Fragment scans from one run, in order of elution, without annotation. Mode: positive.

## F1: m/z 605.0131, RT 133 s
Peak m/z | norm. int.
127.049 | 453
145.063 | 446
156.078 | 367
182.080 | 381
184.071 | 468
202.083 | 403
227.115 | 525
240.133 | 374
241.092 | 410
253.160 | 446
271.103 | 568
300.131 | 468
337.156 | 381
365.136 | 864
422.203 | 590
429.191 | 417
441.721 | 381
494.737 | 518
495.227 | 482
496.228 | 381
512.244 | 1000
514.240 | 396
545.612 | 367
559.262 | 460
598.950 | 777
599.292 | 727
599.628 | 482

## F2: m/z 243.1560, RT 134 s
Peak m/z | norm. int.
109.096 | 72
115.050 | 78
118.066 | 75
124.081 | 64
127.924 | 58
129.064 | 244
132.102 | 354
133.108 | 64
154.060 | 58
157.073 | 72
163.116 | 58
166.133 | 58
169.131 | 66
179.031 | 55
182.085 | 75
183.105 | 58
188.078 | 55
197.128 | 1000
198.050 | 66
198.135 | 72
199.137 | 119
199.180 | 80
225.066 | 61
225.115 | 64
225.149 | 55
225.185 | 58
241.099 | 55
241.170 | 58

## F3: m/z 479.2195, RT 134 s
Peak m/z | norm. int.
133.050 | 331
153.055 | 270
163.041 | 107
166.064 | 111
167.070 | 299
169.049 | 123
170.057 | 141
178.063 | 276
182.056 | 462
184.074 | 121
185.081 | 812
186.081 | 111
194.055 | 267
195.063 | 129
197.082 | 444
205.047 | 123
209.080 | 894
210.083 | 115
221.079 | 110
227.092 | 1000
251.091 | 448
263.091 | 199
269.098 | 118
281.103 | 866
282.104 | 191
299.114 | 313
311.111 | 284
317.123 | 174

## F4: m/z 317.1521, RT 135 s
Peak m/z | norm. int.
105.033 | 190
115.037 | 117
133.027 | 147
149.060 | 844
151.040 | 206
167.070 | 214
170.060 | 131
177.057 | 125
178.060 | 154
182.056 | 135
185.081 | 289
194.058 | 648
195.062 | 206
197.081 | 849
198.085 | 125
203.071 | 115
209.081 | 1000
210.084 | 158
219.103 | 186
221.080 | 158
223.096 | 129
227.089 | 608
235.095 | 186
251.091 | 341
263.091 | 804
264.095 | 190
281.103 | 774
282.106 | 151

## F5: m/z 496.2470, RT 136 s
Peak m/z | norm. int.
110.070 | 57
115.038 | 74
125.059 | 73
133.051 | 86
139.037 | 101
152.050 | 56
153.056 | 244
154.061 | 170
167.066 | 48
170.063 | 56
182.055 | 55
185.081 | 1000
186.085 | 170
197.080 | 126
209.080 | 194
210.082 | 80
227.089 | 182
228.096 | 79
263.086 | 122
281.100 | 264
282.102 | 43
299.115 | 121
300.114 | 111
311.113 | 94
317.123 | 177
347.135 | 86
348.146 | 76
453.137 | 55

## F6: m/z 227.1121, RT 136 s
Peak m/z | norm. int.
96.922 | 194
109.066 | 371
115.055 | 290
116.059 | 194
135.085 | 194
139.077 | 194
141.056 | 298
141.160 | 218
145.034 | 177
149.058 | 177
151.034 | 202
161.128 | 185
163.040 | 258
166.059 | 210
167.070 | 306
167.106 | 202
168.076 | 185
178.064 | 637
182.133 | 185
183.092 | 476
184.093 | 194
184.980 | 226
191.109 | 194
196.067 | 298
209.081 | 1000
209.158 | 210
212.073 | 331
220.101 | 218

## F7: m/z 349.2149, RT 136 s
Peak m/z | norm. int.
111.044 | 51
125.058 | 64
128.061 | 41
139.038 | 112
151.037 | 41
153.055 | 106
154.064 | 49
178.075 | 43
184.135 | 45
185.080 | 1000
186.087 | 85
187.107 | 91
202.111 | 71
211.074 | 46
229.144 | 42
234.992 | 52
257.102 | 43
265.127 | 41
269.117 | 45
295.154 | 43
296.186 | 45
303.082 | 48
304.081 | 45
308.158 | 41
311.130 | 61
317.880 | 41
347.163 | 72
347.190 | 42

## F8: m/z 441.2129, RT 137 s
Peak m/z | norm. int.
98.056 | 636
163.076 | 727
173.085 | 939
177.118 | 879
186.090 | 667
191.142 | 667
195.087 | 788
225.090 | 697
231.116 | 697
239.097 | 758
243.107 | 788
249.158 | 697
250.176 | 697
251.123 | 818
287.937 | 849
290.991 | 727
323.083 | 818
331.055 | 727
344.198 | 667
403.238 | 667
406.218 | 727
413.236 | 939
421.245 | 727
438.758 | 727
438.937 | 667
439.078 | 1000
439.172 | 697
439.220 | 667

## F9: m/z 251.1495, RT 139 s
Peak m/z | norm. int.
95.059 | 526
113.956 | 579
120.077 | 1000
124.026 | 763
125.020 | 579
127.042 | 526
129.105 | 552
139.032 | 500
145.058 | 579
147.074 | 605
162.051 | 737
180.115 | 710
190.063 | 631
195.095 | 526
202.895 | 500
203.064 | 552
205.061 | 447
207.165 | 579
209.933 | 526
211.141 | 710
218.090 | 684
233.097 | 552
234.130 | 500
235.108 | 790
238.998 | 737
245.964 | 605
249.080 | 605
249.142 | 552

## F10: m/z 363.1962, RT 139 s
Peak m/z | norm. int.
105.032 | 566
109.100 | 303
129.102 | 382
129.119 | 303
163.074 | 1000
164.077 | 671
167.075 | 329
179.105 | 303
185.165 | 513
191.122 | 316
205.075 | 289
211.133 | 303
213.157 | 421
222.087 | 329
232.077 | 303
239.090 | 316
261.085 | 303
271.217 | 303
279.189 | 355
282.090 | 303
284.164 | 382
292.125 | 355
297.111 | 355
327.138 | 329
333.174 | 342
343.104 | 303
353.683 | 303
356.730 | 316

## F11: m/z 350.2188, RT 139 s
Peak m/z | norm. int.
99.045 | 690
105.034 | 655
107.046 | 759
123.049 | 759
123.120 | 724
139.036 | 862
143.118 | 793
145.055 | 759
166.164 | 896
167.036 | 690
183.087 | 793
185.080 | 828
187.139 | 1000
205.121 | 931
220.101 | 724
244.084 | 828
257.027 | 793
259.113 | 896
268.142 | 690
289.092 | 724
293.084 | 724
301.099 | 690
303.142 | 931
314.704 | 931
315.096 | 793
318.699 | 828
320.135 | 690
335.126 | 690

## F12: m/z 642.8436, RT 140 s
Peak m/z | norm. int.
117.066 | 500
127.049 | 1000
130.063 | 410
136.077 | 410
145.063 | 333
156.077 | 359
159.090 | 628
199.075 | 333
237.090 | 372
261.130 | 333
271.070 | 525
271.104 | 333
281.082 | 372
287.155 | 333
297.129 | 359
314.193 | 359
336.161 | 513
343.136 | 500
447.198 | 359
469.186 | 333
514.200 | 372
521.987 | 333
527.859 | 333
538.251 | 359
559.923 | 372
582.574 | 359
635.779 | 359
640.998 | 397

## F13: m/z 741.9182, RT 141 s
Peak m/z | norm. int.
199.115 | 460
201.097 | 586
212.109 | 402
229.093 | 586
230.106 | 552
240.108 | 414
241.092 | 1000
265.116 | 402
273.074 | 368
287.111 | 402
297.152 | 425
325.118 | 839
328.196 | 345
343.131 | 471
354.180 | 540
355.181 | 460
381.198 | 414
382.148 | 540
399.183 | 414
411.202 | 414
413.191 | 632
416.245 | 425
485.250 | 414
487.197 | 356
495.234 | 540
512.243 | 368
531.239 | 368
582.263 | 379

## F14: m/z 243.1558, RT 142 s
Peak m/z | norm. int.
93.073 | 57
115.038 | 51
119.089 | 57
121.110 | 53
123.079 | 57
129.066 | 89
132.101 | 783
141.067 | 81
153.091 | 189
159.063 | 57
159.116 | 59
165.091 | 75
167.106 | 91
169.120 | 105
170.054 | 53
177.841 | 57
179.109 | 57
191.105 | 51
191.138 | 71
197.128 | 1000
198.133 | 197
205.081 | 53
207.138 | 57
209.111 | 77
211.134 | 146
223.129 | 73
241.009 | 55
241.139 | 434

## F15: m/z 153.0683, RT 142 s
Peak m/z | norm. int.
93.035 | 151
94.039 | 57
95.089 | 43
96.049 | 51
106.065 | 45
108.019 | 60
109.069 | 40
110.034 | 72
110.057 | 30
111.078 | 51
112.077 | 96
113.962 | 47
119.083 | 47
122.027 | 45
124.880 | 45
125.060 | 1000
126.063 | 40
127.078 | 49
131.046 | 51
132.022 | 62
134.096 | 55
135.082 | 55
136.085 | 47
137.065 | 47

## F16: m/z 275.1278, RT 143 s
Peak m/z | norm. int.
115.052 | 52
116.050 | 38
118.065 | 54
128.061 | 77
129.069 | 136
130.064 | 70
141.055 | 28
154.066 | 25
155.071 | 56
156.078 | 82
159.092 | 462
160.095 | 88
166.065 | 31
167.073 | 52
183.093 | 20
184.075 | 108
185.108 | 25
188.071 | 72
196.076 | 29
198.055 | 24
202.086 | 1000
203.089 | 105
212.072 | 24
214.085 | 47
229.096 | 74
231.114 | 53
240.065 | 74
258.074 | 137

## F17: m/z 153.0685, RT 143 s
Peak m/z | norm. int.
93.032 | 317
93.073 | 54
106.065 | 60
107.081 | 97
109.025 | 69
110.034 | 129
110.977 | 54
122.030 | 157
123.079 | 106
125.060 | 1000
125.096 | 40
126.064 | 334
126.094 | 106
131.035 | 77
132.026 | 86
133.999 | 60
135.079 | 60
139.009 | 54
140.040 | 77
141.028 | 71
145.012 | 63
151.115 | 71

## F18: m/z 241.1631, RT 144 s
Peak m/z | norm. int.
105.001 | 535
105.033 | 488
109.055 | 581
116.059 | 605
123.079 | 488
125.096 | 581
129.103 | 465
132.958 | 512
133.068 | 488
135.076 | 465
139.077 | 535
150.062 | 651
163.075 | 884
169.080 | 558
170.025 | 535
175.115 | 535
177.092 | 535
179.068 | 512
183.146 | 488
205.081 | 581
205.141 | 581
207.140 | 1000
208.136 | 860
211.133 | 558
221.048 | 558
223.134 | 488
225.120 | 535
239.135 | 558

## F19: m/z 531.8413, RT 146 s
Peak m/z | norm. int.
130.051 | 342
141.098 | 456
155.115 | 392
170.067 | 367
200.137 | 1000
211.116 | 494
228.132 | 1000
252.180 | 329
265.058 | 355
275.101 | 519
286.151 | 355
287.178 | 329
312.073 | 329
315.123 | 405
324.131 | 355
371.227 | 646
383.200 | 481
385.706 | 355
404.245 | 456
439.198 | 342
470.263 | 671
479.008 | 367
479.798 | 430
512.292 | 405
513.978 | 342
519.505 | 355
520.521 | 380
530.275 | 355

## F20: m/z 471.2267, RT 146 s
Peak m/z | norm. int.
97.078 | 381
110.066 | 365
115.050 | 381
123.040 | 349
136.122 | 508
143.117 | 365
155.066 | 365
160.055 | 365
177.039 | 492
191.071 | 1000
199.186 | 619
215.141 | 349
228.177 | 476
243.086 | 603
244.125 | 572
253.112 | 349
275.114 | 397
277.095 | 381
293.101 | 603
301.113 | 413
303.169 | 413
304.084 | 381
328.120 | 445
352.114 | 381
356.240 | 572
410.750 | 397
425.520 | 476
428.663 | 428

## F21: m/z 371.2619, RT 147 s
Peak m/z | norm. int.
120.082 | 49
122.073 | 53
130.056 | 51
132.102 | 53
133.086 | 1000
134.090 | 121
167.101 | 45
171.111 | 45
177.113 | 498
178.117 | 184
203.107 | 51
206.064 | 49
216.087 | 49
221.136 | 229
222.139 | 80
239.151 | 70
251.035 | 45
259.097 | 53
260.083 | 47
265.163 | 84
267.065 | 59
283.176 | 82
284.791 | 53
299.095 | 55
307.090 | 45
327.197 | 129
328.201 | 68
369.219 | 68

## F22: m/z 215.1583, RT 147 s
Peak m/z | norm. int.
92.065 | 165
95.083 | 173
111.082 | 237
117.070 | 165
126.128 | 158
127.962 | 165
129.058 | 151
131.089 | 173
149.055 | 151
150.064 | 194
152.080 | 151
154.121 | 805
155.108 | 1000
156.110 | 151
157.108 | 165
159.060 | 209
160.987 | 187
164.041 | 194
167.113 | 151
174.937 | 173
184.156 | 173
186.031 | 187
187.117 | 158
191.040 | 151
195.103 | 216
196.085 | 194
197.139 | 165
213.117 | 194

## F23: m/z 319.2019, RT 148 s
Peak m/z | norm. int.
101.099 | 829
120.080 | 1000
122.034 | 572
127.111 | 572
131.055 | 572
132.029 | 715
133.075 | 629
137.051 | 572
157.103 | 629
176.027 | 629
181.052 | 715
183.100 | 715
190.129 | 658
199.089 | 629
201.007 | 686
205.101 | 743
221.110 | 600
231.137 | 715
260.141 | 658
265.143 | 800
273.066 | 800
281.159 | 715
297.131 | 629
299.219 | 658
300.203 | 629
314.158 | 772
317.107 | 658
317.163 | 629

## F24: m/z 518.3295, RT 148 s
Peak m/z | norm. int.
110.071 | 609
129.102 | 875
138.136 | 516
147.100 | 406
186.121 | 562
195.109 | 406
199.074 | 844
199.112 | 687
206.099 | 484
207.141 | 547
217.086 | 516
253.091 | 1000
254.138 | 438
290.032 | 422
298.144 | 578
324.166 | 422
332.199 | 562
352.150 | 484
379.291 | 422
383.722 | 422
385.259 | 625
414.118 | 438
426.176 | 734
480.210 | 422
488.743 | 469
512.627 | 484
516.246 | 516
516.781 | 484

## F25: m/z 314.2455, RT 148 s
Peak m/z | norm. int.
105.034 | 185
106.035 | 94
109.061 | 60
120.077 | 55
133.087 | 55
144.101 | 58
147.097 | 146
149.060 | 1000
150.062 | 130
151.061 | 84
161.022 | 58
175.039 | 65
183.086 | 53
237.103 | 58
241.075 | 55
243.095 | 65
243.178 | 55
256.046 | 60
259.180 | 53
260.096 | 58
263.232 | 60
267.049 | 55
267.075 | 60
281.172 | 58
297.188 | 201
298.190 | 53
299.163 | 53
312.188 | 77

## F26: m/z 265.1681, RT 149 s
Peak m/z | norm. int.
111.044 | 150
119.085 | 336
128.064 | 207
145.101 | 162
147.082 | 251
159.079 | 207
159.117 | 316
160.118 | 158
173.097 | 190
173.133 | 190
175.072 | 138
183.119 | 138
185.096 | 138
187.110 | 348
189.094 | 255
193.084 | 1000
194.088 | 174
199.115 | 182
201.127 | 300
211.108 | 231
217.128 | 138
219.136 | 146
231.123 | 142
247.132 | 219
248.133 | 138
249.103 | 170
251.082 | 332
263.093 | 158

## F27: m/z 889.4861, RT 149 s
Peak m/z | norm. int.
133.066 | 69
143.087 | 32
156.073 | 30
159.081 | 38
159.116 | 47
175.076 | 30
187.110 | 52
191.106 | 32
192.141 | 30
193.086 | 112
199.112 | 52
201.125 | 47
205.128 | 52
217.120 | 46
218.123 | 44
247.129 | 107
265.143 | 1000
266.147 | 126
283.151 | 129
297.117 | 33
367.163 | 30
442.164 | 33
445.207 | 321
446.205 | 114
447.210 | 41
579.155 | 64
654.294 | 34
701.355 | 33

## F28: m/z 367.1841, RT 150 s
Peak m/z | norm. int.
91.053 | 29
93.050 | 26
109.050 | 27
109.081 | 26
109.100 | 29
121.038 | 66
129.071 | 41
137.058 | 25
149.031 | 27
165.070 | 24
167.036 | 40
196.060 | 24
204.137 | 29
207.065 | 36
210.108 | 36
241.077 | 28
243.096 | 36
263.096 | 26
265.090 | 26
267.091 | 28
282.110 | 25
287.139 | 26
290.106 | 25
305.146 | 43
349.140 | 217
350.140 | 52
365.135 | 1000
365.253 | 39

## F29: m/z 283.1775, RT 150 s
Peak m/z | norm. int.
95.081 | 94
97.035 | 80
101.033 | 76
156.100 | 112
157.105 | 80
165.125 | 87
175.102 | 72
204.142 | 72
206.067 | 94
210.068 | 98
211.093 | 72
212.064 | 87
215.027 | 76
223.131 | 76
227.096 | 101
235.050 | 76
236.081 | 87
241.013 | 80
241.065 | 76
247.138 | 76
251.079 | 83
259.077 | 80
263.126 | 98
265.106 | 83
265.141 | 286
266.101 | 83
268.070 | 159
281.136 | 1000

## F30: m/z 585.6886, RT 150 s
Peak m/z | norm. int.
110.071 | 678
129.104 | 831
159.108 | 492
201.126 | 712
218.085 | 593
221.074 | 627
253.095 | 1000
269.096 | 509
281.139 | 848
283.152 | 560
284.146 | 509
311.208 | 576
324.156 | 695
325.170 | 763
326.164 | 525
351.143 | 543
356.673 | 560
365.142 | 525
372.189 | 695
385.255 | 797
413.254 | 593
447.252 | 864
463.779 | 882
480.223 | 560
500.976 | 543
512.311 | 593
522.314 | 576
557.305 | 525

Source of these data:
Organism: Homo sapiens
Mass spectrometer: maXis
Preparation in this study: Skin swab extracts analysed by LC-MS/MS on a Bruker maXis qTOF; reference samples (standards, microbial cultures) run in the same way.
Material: skin swab
Dataset: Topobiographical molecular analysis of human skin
